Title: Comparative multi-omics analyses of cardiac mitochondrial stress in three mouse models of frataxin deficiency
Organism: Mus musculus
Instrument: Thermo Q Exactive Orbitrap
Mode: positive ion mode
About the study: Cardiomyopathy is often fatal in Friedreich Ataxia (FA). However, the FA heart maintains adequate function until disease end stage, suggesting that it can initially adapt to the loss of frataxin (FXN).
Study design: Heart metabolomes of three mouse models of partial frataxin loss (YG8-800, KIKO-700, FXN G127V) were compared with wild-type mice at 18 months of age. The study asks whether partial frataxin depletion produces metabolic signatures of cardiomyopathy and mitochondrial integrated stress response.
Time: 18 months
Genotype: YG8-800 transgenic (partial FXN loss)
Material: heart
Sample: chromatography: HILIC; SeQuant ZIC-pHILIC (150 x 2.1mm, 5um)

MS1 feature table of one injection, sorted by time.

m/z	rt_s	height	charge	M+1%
165.113	571	6.1e4	-	-
99.055	571	5.8e4	-	-
162.076	571	5.7e4	-	-
239.138	571	4.4e4	-	-
156.065	571	3.8e4	-	-
100.039	571	3.1e4	-	-
128.082	571	3.0e4	-	-
193.002	571	2.8e4	-	-
207.124	571	2.6e4	-	-
112.087	573	3.0e5	-	-
129.066	573	1.3e5	-	-
227.007	573	9.0e4	-	-
120.102	573	7.3e4	-	-
86.060	573	6.6e4	-	-
159.113	573	5.4e4	-	-
190.107	573	5.4e4	-	-
297.192	573	3.4e4	-	-
174.087	573	3.4e4	-	-
145.097	573	3.1e4	-	-
185.092	573	2.9e4	-	-
393.297	574	4.8e4	-	-
252.144	574	4.1e4	-	-
188.035	575	1.4e5	-	-
210.017	575	8.0e4	-	-
261.120	575	2.7e4	-	-
206.102	577	1.4e5	-	-
288.191	577	1.1e5	-	-
247.140	577	6.7e4	-	-
140.068	577	4.4e4	-	-
149.026	577	4.0e4	-	-
126.066	577	3.9e4	-	-
110.060	577	3.3e4	-	-
203.052	578	3.1e4	-	-
229.118	578	2.6e4	-	-
276.143	579	9.8e4	-	-
166.086	579	3.4e4	-	-
298.173	579	3.2e4	-	-
167.092	579	2.7e4	-	-
263.073	579	2.7e4	-	-
241.154	579	2.5e4	-	-
254.080	580	2.7e5	1	10
213.098	580	2.3e5	-	-
214.090	580	1.5e5	-	-
186.123	580	1.2e5	-	-
148.097	580	1.0e5	-	-
276.062	580	1.0e5	-	-
298.044	580	7.1e4	-	-
194.084	580	6.8e4	-	-
263.061	580	6.3e4	-	-
264.133	580	5.9e4	-	-
457.111	580	5.9e4	-	-
251.185	580	5.2e4	-	-
159.099	580	4.9e4	-	-
263.111	580	4.9e4	-	-
237.054	580	4.7e4	-	-
88.087	580	4.6e4	-	-
285.042	580	2.8e4	-	-
186.034	580	2.8e4	-	-
119.060	580	2.8e4	-	-
222.112	580	2.6e4	-	-
113.059	580	2.6e4	-	-
83.063	580	2.5e4	-	-
276.191	582	3.6e5	1	15
808.145	582	2.4e5	1	28
132.066	582	2.4e5	-	-
166.107	582	6.2e4	-	-
831.128	582	5.2e4	-	-
153.066	582	4.3e4	-	-
233.999	582	3.4e4	-	-
277.075	582	3.1e4	-	-
205.118	582	2.9e4	-	-
288.143	582	2.9e4	-	-
72.055	583	1.4e5	-	-
228.232	583	7.9e4	-	-
248.169	583	5.7e4	-	-
216.033	583	5.0e4	-	-
193.143	583	4.7e4	-	-
329.091	584	9.3e4	-	-
939.212	584	7.8e4	-	-
210.054	584	7.8e4	-	-
195.122	584	6.6e4	-	-
87.350	584	4.8e4	-	-
685.202	584	4.4e4	-	-
192.014	584	4.1e4	-	-
918.235	584	4.1e4	-	-
198.168	584	4.0e4	-	-
214.099	584	3.5e4	-	-
307.109	585	2.4e5	-	-
365.145	585	9.7e4	-	-
125.107	585	6.4e4	-	-
227.060	585	4.9e4	-	-
439.100	585	2.5e4	-	-
438.178	587	1.4e5	-	-
496.215	587	1.2e5	-	-
296.065	587	1.1e5	-	-
138.066	587	1.0e5	-	-
132.091	587	1.0e5	-	-
127.086	587	8.7e4	-	-
325.153	587	6.2e4	-	-
84.044	587	5.4e4	-	-
221.018	587	5.1e4	-	-
198.089	587	5.0e4	-	-
84.057	587	3.2e4	-	-
542.230	588	2.2e5	-	-
917.233	588	1.5e5	-	-
344.167	588	1.4e5	-	-
199.180	588	1.0e5	-	-
605.302	588	9.5e4	-	-
286.131	588	9.2e4	-	-
149.059	588	8.4e4	-	-
673.300	588	8.0e4	-	-
548.268	588	6.3e4	-	-
159.157	588	6.1e4	-	-
345.160	588	5.3e4	-	-
230.140	589	1.3e5	-	-
411.161	589	1.2e5	-	-
131.163	589	8.7e4	-	-
97.076	589	7.4e4	-	-
416.183	589	3.8e4	-	-
72.055	590	3.2e5	-	-
732.876	590	1.0e5	-	-
521.252	590	8.0e4	-	-
87.078	592	3.5e5	-	-
128.143	592	1.4e5	-	-
651.317	593	3.8e5	1	35
177.074	593	1.5e5	-	-
864.448	593	1.1e5	-	-
115.086	593	4.5e4	-	-
520.248	594	4.2e5	-	-
184.073	594	2.2e5	-	-
919.492	594	1.9e5	-	-
259.107	594	6.6e4	-	-
132.446	596	3.0e5	-	-
578.415	596	1.5e5	-	-
417.200	596	6.8e4	-	-
995.519	596	5.8e4	-	-
984.026	597	3.6e5	2	65
90.049	597	4.1e4	-	-
170.032	599	2.5e5	-	-
100.075	599	2.1e5	-	-
87.055	599	1.8e5	-	-
787.924	600	2.4e5	2	151
864.950	600	1.8e5	-	-
132.285	600	1.6e5	-	-
579.419	600	5.2e4	-	-
852.959	601	3.6e5	2	96
132.114	601	3.3e5	-	-
929.481	601	1.8e5	-	-
863.947	601	1.8e5	-	-
155.061	601	1.6e5	-	-
245.135	601	1.3e5	-	-
122.096	601	9.1e4	-	-
97.076	601	4.9e4	-	-
678.335	602	4.1e5	-	-
132.054	602	1.8e5	-	-
995.017	602	1.6e5	-	-
128.070	602	1.2e5	-	-
809.404	603	3.7e5	1	36
798.413	603	2.3e5	2	68
164.136	603	1.4e5	-	-
605.302	603	1.1e5	-	-
228.232	603	1.0e5	-	-
392.286	603	5.0e4	-	-
190.130	605	4.0e5	-	-
547.267	605	3.4e5	-	-
754.370	605	1.6e5	-	-
127.032	605	1.4e5	-	-
325.153	605	1.2e5	-	-
169.079	605	9.7e4	-	-
74.060	606	3.2e5	-	-
376.175	606	3.1e5	-	-
184.090	606	2.8e5	-	-
383.147	606	2.5e5	-	-
201.116	606	1.6e5	-	-
112.050	606	8.6e4	-	-
200.040	607	2.3e5	-	-
156.069	607	1.5e5	-	-
276.143	607	1.5e5	-	-
176.040	607	1.4e5	-	-
177.123	607	1.2e5	-	-
91.052	607	1.1e5	-	-
222.054	607	9.8e4	-	-
125.107	607	7.4e4	-	-
231.093	607	4.4e4	-	-
234.077	608	3.3e5	-	-
272.017	608	1.3e5	-	-
248.169	608	8.5e4	-	-
102.066	608	8.0e4	-	-
114.055	608	7.1e4	-	-
127.086	608	6.9e4	-	-
89.071	608	2.7e4	-	-
169.985	609	3.5e5	-	-
90.052	609	1.4e5	-	-
426.069	609	9.2e4	-	-
185.165	609	8.7e4	-	-
211.012	609	8.1e4	-	-
360.212	609	7.8e4	-	-
245.080	609	6.6e4	-	-
116.107	609	6.1e4	-	-
290.171	609	6.0e4	-	-
